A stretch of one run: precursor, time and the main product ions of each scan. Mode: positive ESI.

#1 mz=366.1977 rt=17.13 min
mz=279.0931; intensity=100
mz=88.1136; intensity=42
mz=366.1981; intensity=41
mz=201.0458; intensity=12

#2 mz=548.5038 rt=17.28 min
mz=548.5031; intensity=100
mz=419.3519; intensity=99
mz=475.4137; intensity=88
mz=149.0589; intensity=39
mz=489.2496; intensity=31
mz=107.0492; intensity=20
mz=531.4825; intensity=17
mz=167.0704; intensity=17
mz=88.1132; intensity=14
mz=317.1051; intensity=13
mz=163.1143; intensity=10
mz=102.1290; intensity=9
mz=488.2462; intensity=7
mz=461.2939; intensity=7
mz=468.4005; intensity=6
mz=468.3824; intensity=6
mz=414.2689; intensity=5
mz=465.2574; intensity=5
mz=273.1638; intensity=5
mz=531.3449; intensity=5
mz=157.0891; intensity=4
mz=451.3715; intensity=4
mz=531.3829; intensity=4

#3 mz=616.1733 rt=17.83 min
mz=616.1744; intensity=100
mz=557.1644; intensity=24
mz=498.1596; intensity=5

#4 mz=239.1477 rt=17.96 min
mz=197.0896; intensity=100
mz=222.1513; intensity=44
mz=98.9746; intensity=24
mz=133.0824; intensity=23
mz=197.1129; intensity=21
mz=155.0406; intensity=12
mz=170.0820; intensity=10
mz=179.1187; intensity=7
mz=113.0507; intensity=5

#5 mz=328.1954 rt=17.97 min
mz=328.1992; intensity=100
mz=311.1667; intensity=68
mz=283.1730; intensity=49
mz=89.0605; intensity=22
mz=133.0833; intensity=20
mz=311.1946; intensity=14
mz=293.1620; intensity=13
mz=73.0303; intensity=13
mz=252.0050; intensity=12
mz=98.9865; intensity=11
mz=195.1363; intensity=5
mz=267.9691; intensity=4
mz=252.0511; intensity=4
mz=229.0869; intensity=4

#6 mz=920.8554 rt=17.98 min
mz=920.8480; intensity=100
mz=575.5172; intensity=6
mz=88.1133; intensity=6
mz=623.4848; intensity=3
mz=89.1188; intensity=3
mz=577.5244; intensity=2
mz=59.0652; intensity=1

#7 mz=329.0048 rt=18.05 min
mz=98.9852; intensity=100
mz=253.0005; intensity=36
mz=174.9945; intensity=33
mz=176.9923; intensity=26
mz=312.1707; intensity=23
mz=250.9948; intensity=22
mz=284.1914; intensity=12
mz=252.9889; intensity=9
mz=301.1252; intensity=6
mz=80.9773; intensity=6
mz=251.0194; intensity=6

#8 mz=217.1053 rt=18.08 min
mz=217.1060; intensity=100
mz=98.9754; intensity=38
mz=157.0233; intensity=4

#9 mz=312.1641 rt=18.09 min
mz=312.1668; intensity=100
mz=239.1489; intensity=85
mz=183.1024; intensity=44
mz=267.1481; intensity=39
mz=73.0307; intensity=16
mz=211.1041; intensity=9
mz=295.2176; intensity=5
mz=89.0613; intensity=4

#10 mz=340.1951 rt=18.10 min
mz=211.0965; intensity=100
mz=218.9562; intensity=74
mz=98.9754; intensity=68
mz=219.0544; intensity=37
mz=211.1082; intensity=36
mz=159.9988; intensity=32
mz=57.0740; intensity=28
mz=171.0736; intensity=16

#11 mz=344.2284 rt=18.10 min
mz=327.0800; intensity=100
mz=327.0109; intensity=66
mz=98.9853; intensity=38
mz=250.9986; intensity=27
mz=174.9918; intensity=23
mz=215.0197; intensity=9
mz=153.0684; intensity=6
mz=229.1028; intensity=6
mz=251.0440; intensity=5
mz=327.2163; intensity=5

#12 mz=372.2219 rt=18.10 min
mz=355.1132; intensity=100
mz=355.1953; intensity=92
mz=327.2067; intensity=38
mz=133.0840; intensity=26
mz=89.0583; intensity=21
mz=73.0305; intensity=16
mz=177.1034; intensity=15
mz=177.1203; intensity=15
mz=271.1603; intensity=12
mz=88.1091; intensity=7
mz=133.0985; intensity=4

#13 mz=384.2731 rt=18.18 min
mz=384.2760; intensity=100
mz=255.1208; intensity=33
mz=227.1254; intensity=22
mz=121.0653; intensity=9
mz=323.9908; intensity=7
mz=175.9167; intensity=6
mz=157.9100; intensity=4
mz=172.9769; intensity=3
mz=165.0905; intensity=3
mz=367.2790; intensity=3
mz=57.0732; intensity=2
mz=73.0325; intensity=2
mz=263.9451; intensity=1

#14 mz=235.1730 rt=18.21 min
mz=235.1727; intensity=100
mz=86.0988; intensity=13
mz=179.1069; intensity=11
mz=216.9487; intensity=10
mz=218.1123; intensity=8
mz=176.8862; intensity=6
mz=174.9020; intensity=5
mz=157.0221; intensity=4
mz=98.9776; intensity=4
mz=57.0760; intensity=4
mz=192.8764; intensity=3
mz=152.0847; intensity=2
mz=114.9502; intensity=2
mz=193.0695; intensity=2
mz=123.0457; intensity=2
mz=58.0676; intensity=1
mz=200.0944; intensity=1

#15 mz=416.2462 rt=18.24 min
mz=88.1137; intensity=100
mz=416.2520; intensity=47
mz=234.8878; intensity=27
mz=257.9682; intensity=25
mz=399.2195; intensity=19
mz=311.9277; intensity=16
mz=133.0877; intensity=15
mz=372.0244; intensity=11
mz=314.0831; intensity=10
mz=177.1134; intensity=10
mz=235.9198; intensity=9
mz=256.9694; intensity=9
mz=129.0618; intensity=5
mz=192.0345; intensity=4

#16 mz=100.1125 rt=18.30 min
mz=100.1144; intensity=100
mz=55.0574; intensity=85
mz=83.0876; intensity=76

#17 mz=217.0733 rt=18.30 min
mz=98.9779; intensity=100
mz=157.0184; intensity=64
mz=114.9174; intensity=19
mz=54.9891; intensity=5

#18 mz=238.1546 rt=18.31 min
mz=238.1586; intensity=100
mz=175.0988; intensity=53
mz=221.0974; intensity=17
mz=196.9180; intensity=16
mz=84.0888; intensity=15
mz=98.9781; intensity=14
mz=154.0998; intensity=14
mz=221.1404; intensity=12
mz=88.1115; intensity=10
mz=73.0349; intensity=7
mz=87.0459; intensity=5

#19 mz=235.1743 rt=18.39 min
mz=235.1705; intensity=100
mz=179.1053; intensity=16
mz=86.0974; intensity=15
mz=174.8759; intensity=8
mz=216.9491; intensity=7
mz=193.1068; intensity=6
mz=123.0407; intensity=5
mz=98.9752; intensity=5
mz=218.1166; intensity=4
mz=174.9394; intensity=4
mz=132.9562; intensity=3
mz=157.0156; intensity=3
mz=192.8843; intensity=3
mz=176.8844; intensity=3
mz=57.0761; intensity=3
mz=218.1020; intensity=3
mz=157.0248; intensity=2
mz=174.0817; intensity=2
mz=151.0612; intensity=1
mz=114.9563; intensity=1
mz=114.9185; intensity=1
mz=113.9492; intensity=1
mz=98.9824; intensity=1
mz=89.0561; intensity=1
mz=175.0019; intensity=1

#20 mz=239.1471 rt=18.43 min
mz=197.0966; intensity=100
mz=155.0459; intensity=43
mz=163.0790; intensity=39
mz=170.0790; intensity=35
mz=177.1136; intensity=30
mz=180.9780; intensity=26
mz=133.0843; intensity=24
mz=127.0509; intensity=23
mz=176.1026; intensity=21
mz=155.0811; intensity=16
mz=194.9195; intensity=14
mz=110.0323; intensity=11
mz=128.0297; intensity=11
mz=89.0604; intensity=9
mz=85.0446; intensity=9
mz=84.0828; intensity=9
mz=163.0686; intensity=8
mz=152.0691; intensity=8
mz=133.0894; intensity=7
mz=154.0817; intensity=4

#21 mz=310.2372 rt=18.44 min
mz=310.2394; intensity=100
mz=293.1694; intensity=56
mz=293.1333; intensity=35
mz=88.1153; intensity=27
mz=101.0635; intensity=27
mz=161.0412; intensity=26
mz=181.0858; intensity=25
mz=237.1107; intensity=24
mz=163.0769; intensity=24
mz=117.0175; intensity=18
mz=275.1561; intensity=14
mz=205.0674; intensity=12
mz=293.2081; intensity=12
mz=293.1126; intensity=11
mz=155.1268; intensity=10
mz=127.0932; intensity=9
mz=73.0323; intensity=5
mz=160.9866; intensity=3

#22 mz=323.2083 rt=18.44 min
mz=262.9802; intensity=100
mz=202.9713; intensity=36
mz=256.9660; intensity=34
mz=218.9531; intensity=26
mz=104.9941; intensity=24
mz=158.9644; intensity=18
mz=323.2075; intensity=16
mz=98.9753; intensity=16
mz=203.0262; intensity=12
mz=130.9317; intensity=12
mz=159.0325; intensity=11
mz=138.0290; intensity=10
mz=159.0712; intensity=9
mz=219.1305; intensity=8
mz=112.9231; intensity=7
mz=159.0085; intensity=7
mz=99.0118; intensity=6
mz=174.9227; intensity=5
mz=162.0081; intensity=4

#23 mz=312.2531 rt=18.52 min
mz=239.1476; intensity=100
mz=312.2548; intensity=93
mz=183.1000; intensity=73
mz=267.1423; intensity=45
mz=73.0308; intensity=31
mz=295.2181; intensity=19
mz=133.0852; intensity=15
mz=89.0632; intensity=14
mz=121.0743; intensity=11
mz=295.1537; intensity=8
mz=295.1866; intensity=8
mz=252.0490; intensity=7
mz=57.0796; intensity=7
mz=151.0892; intensity=7
mz=295.1340; intensity=5
mz=205.1115; intensity=5

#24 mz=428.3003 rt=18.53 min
mz=428.3009; intensity=100
mz=271.1539; intensity=28
mz=299.1468; intensity=11
mz=102.1291; intensity=7
mz=165.0922; intensity=6
mz=88.1153; intensity=4
mz=121.0681; intensity=3
mz=73.0317; intensity=3
mz=324.0305; intensity=2
mz=308.0195; intensity=2
mz=233.1920; intensity=2
mz=100.1167; intensity=2
mz=158.0020; intensity=2
mz=147.0791; intensity=2
mz=177.1146; intensity=1
mz=326.9902; intensity=1

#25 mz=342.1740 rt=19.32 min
mz=342.1760; intensity=100
mz=325.1467; intensity=35
mz=73.0309; intensity=11
mz=325.1685; intensity=9
mz=153.0628; intensity=9
mz=307.1339; intensity=7
mz=88.1158; intensity=7
mz=256.9619; intensity=7
mz=297.1562; intensity=5
mz=87.0448; intensity=5
mz=133.0943; intensity=2

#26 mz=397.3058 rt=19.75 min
mz=397.3063; intensity=100
mz=256.9657; intensity=94
mz=216.9491; intensity=90
mz=276.9351; intensity=52
mz=338.9672; intensity=45
mz=310.1793; intensity=21
mz=88.1129; intensity=21
mz=59.0642; intensity=19
mz=337.0153; intensity=17
mz=232.9633; intensity=16
mz=277.0081; intensity=11
mz=276.9626; intensity=8
mz=98.9751; intensity=8
mz=336.9753; intensity=6
mz=317.0214; intensity=5

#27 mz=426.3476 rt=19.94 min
mz=88.1139; intensity=100
mz=100.1122; intensity=81
mz=260.0129; intensity=12
mz=409.3179; intensity=10
mz=172.9825; intensity=10
mz=83.0882; intensity=9
mz=217.9692; intensity=7

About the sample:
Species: Homo sapiens
Material: subcutaneous adipose tissue
Method: QTOF positive mode
Treatment: before acute exercise
Project: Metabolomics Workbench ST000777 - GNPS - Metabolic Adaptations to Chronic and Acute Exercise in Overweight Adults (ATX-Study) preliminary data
